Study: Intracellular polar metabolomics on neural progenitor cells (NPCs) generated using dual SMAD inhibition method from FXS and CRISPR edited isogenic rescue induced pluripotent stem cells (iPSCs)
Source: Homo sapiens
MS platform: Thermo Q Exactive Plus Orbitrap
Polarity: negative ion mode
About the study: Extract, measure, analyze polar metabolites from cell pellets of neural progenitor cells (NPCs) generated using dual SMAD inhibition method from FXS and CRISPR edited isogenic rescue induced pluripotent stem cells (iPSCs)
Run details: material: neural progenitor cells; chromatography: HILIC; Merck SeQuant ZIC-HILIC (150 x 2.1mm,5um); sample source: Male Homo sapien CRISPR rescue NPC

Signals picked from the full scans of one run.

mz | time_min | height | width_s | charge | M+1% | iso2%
163.049 | 15.03 | 1.1e5 | 81 | - | - | -
133.996 | 15.08 | 1.0e5 | 23 | - | - | -
124.016 | 15.10 | 9.7e4 | 152 | - | - | -
199.073 | 15.10 | 9.6e4 | 36 | - | - | -
157.013 | 15.10 | 8.9e4 | 52 | - | - | -
172.949 | 15.10 | 8.8e4 | 9 | - | - | -
152.970 | 15.10 | 8.6e4 | 128 | - | - | -
134.042 | 15.15 | 3.0e5 | 10 | - | - | -
90.008 | 15.17 | 5.7e5 | 114 | - | - | -
134.041 | 15.17 | 3.1e5 | 55 | - | - | -
133.040 | 15.17 | 2.8e5 | 36 | - | - | -
132.019 | 15.17 | 1.4e5 | 25 | - | - | -
94.976 | 15.17 | 1.2e5 | 9 | - | - | -
146.054 | 15.17 | 1.1e5 | 76 | - | - | -
142.040 | 15.17 | 1.1e5 | 39 | - | - | -
176.082 | 15.17 | 9.2e4 | 40 | - | - | -
117.045 | 15.17 | 9.1e4 | 20 | - | - | -
213.078 | 15.17 | 8.7e4 | 27 | - | - | -
165.041 | 15.17 | 8.6e4 | 33 | - | - | -
212.057 | 15.17 | 8.4e4 | 10 | - | - | -
74.992 | 15.20 | 4.6e5 | 4 | - | - | -
114.935 | 15.20 | 9.4e4 | 84 | - | - | -
158.126 | 15.20 | 9.3e4 | 69 | - | - | -
133.050 | 15.22 | 7.0e5 | 6 | - | - | -
162.077 | 15.22 | 1.2e5 | 120 | - | - | -
172.051 | 15.22 | 1.2e5 | 22 | - | - | -
118.004 | 15.22 | 1.1e5 | 6 | - | - | -
177.041 | 15.22 | 1.0e5 | 78 | - | - | -
185.046 | 15.22 | 9.4e4 | 62 | - | - | -
155.035 | 15.22 | 9.1e4 | 6 | - | - | -
154.061 | 15.22 | 8.9e4 | 22 | - | - | -
133.996 | 15.22 | 8.6e4 | 13 | - | - | -
104.024 | 15.24 | 9.3e4 | 13 | - | - | -
95.060 | 15.24 | 8.7e4 | 39 | - | - | -
133.051 | 15.29 | 6.1e5 | 6 | - | - | -
134.042 | 15.34 | 3.0e5 | 6 | - | - | -
191.093 | 15.34 | 9.8e4 | 78 | - | - | -
154.061 | 15.36 | 9.4e4 | 7 | - | - | -
172.951 | 15.36 | 8.8e4 | 12 | - | - | -
134.055 | 15.39 | 1.1e5 | 14 | - | - | -
562.858 | 15.39 | 2.7e5 | 136 | - | - | -
143.047 | 15.44 | 1.0e5 | 126 | - | - | -
94.983 | 15.46 | 1.2e5 | 7 | - | - | -
94.976 | 15.46 | 1.2e5 | 17 | - | - | -
133.997 | 15.46 | 9.2e4 | 7 | - | - | -
408.899 | 15.48 | 3.6e5 | 143 | 1 | 15 | -
388.892 | 15.48 | 1.8e5 | 166 | - | - | -
74.992 | 15.51 | 4.4e5 | 12 | - | - | -
134.051 | 15.51 | 3.1e5 | 33 | - | - | -
486.877 | 15.51 | 1.6e5 | 119 | - | - | -
203.093 | 15.53 | 1.2e5 | 19 | - | - | -
544.848 | 15.54 | 1.0e5 | 185 | - | - | -
484.880 | 15.56 | 8.6e5 | 163 | 1 | 26 | -
133.051 | 15.56 | 7.2e5 | 7 | - | - | -
134.041 | 15.56 | 2.9e5 | 13 | - | - | -
466.870 | 15.60 | 1.7e5 | 166 | - | - | -
133.997 | 15.65 | 9.7e4 | 19 | - | - | -
133.050 | 15.72 | 5.6e5 | 7 | - | - | -
273.891 | 15.75 | 1.1e5 | 122 | - | - | -
137.060 | 15.75 | 8.5e4 | 14 | - | - | -
74.992 | 15.77 | 4.6e5 | 10 | - | - | -
134.042 | 15.80 | 2.6e5 | 14 | - | - | -
94.976 | 15.82 | 1.1e5 | 16 | - | - | -
194.896 | 15.82 | 9.3e4 | 6 | - | - | -
133.051 | 15.84 | 6.3e5 | 6 | - | - | -
133.997 | 15.89 | 9.0e4 | 9 | - | - | -
133.051 | 15.94 | 8.8e5 | 6 | 1 | 9 | -
146.035 | 15.94 | 3.8e5 | 75 | - | - | -
173.046 | 15.94 | 3.6e5 | 88 | - | - | -
134.051 | 15.94 | 2.9e5 | 17 | - | - | -
201.077 | 15.94 | 2.3e5 | 40 | - | - | -
147.030 | 15.94 | 1.7e5 | 25 | - | - | -
176.046 | 15.94 | 1.6e5 | 113 | - | - | -
156.056 | 15.94 | 1.4e5 | 49 | - | - | -
119.060 | 15.94 | 1.4e5 | 114 | - | - | -
132.019 | 15.94 | 1.4e5 | 35 | - | - | -
217.073 | 15.94 | 1.4e5 | 35 | - | - | -
213.078 | 15.94 | 1.1e5 | 29 | - | - | -
190.061 | 15.94 | 1.0e5 | 35 | - | - | -
194.898 | 15.94 | 9.7e4 | 7 | - | - | -
203.093 | 15.94 | 9.6e4 | 17 | - | - | -
118.004 | 15.94 | 9.2e4 | 14 | - | - | -
134.042 | 15.97 | 2.7e5 | 6 | - | - | -
205.073 | 15.97 | 1.3e5 | 100 | - | - | -
116.071 | 16.04 | 8.8e4 | 39 | - | - | -
133.050 | 16.06 | 6.8e5 | 9 | - | - | -
137.046 | 16.06 | 1.2e5 | 38 | - | - | -
116.923 | 16.09 | 9.4e4 | 32 | - | - | -
134.041 | 16.13 | 2.9e5 | 42 | - | - | -
116.923 | 16.16 | 1.1e5 | 19 | - | - | -
133.051 | 16.18 | 5.5e5 | 10 | - | - | -
194.895 | 16.18 | 1.1e5 | 23 | - | - | -
133.996 | 16.18 | 9.6e4 | 16 | - | - | -
133.051 | 16.28 | 6.6e5 | 9 | 1 | 13 | -
194.896 | 16.33 | 1.3e5 | 16 | - | - | -
133.051 | 16.37 | 5.8e5 | 7 | - | - | -
194.897 | 16.37 | 1.2e5 | 6 | - | - | -
134.035 | 16.40 | 7.3e5 | 7 | - | - | -
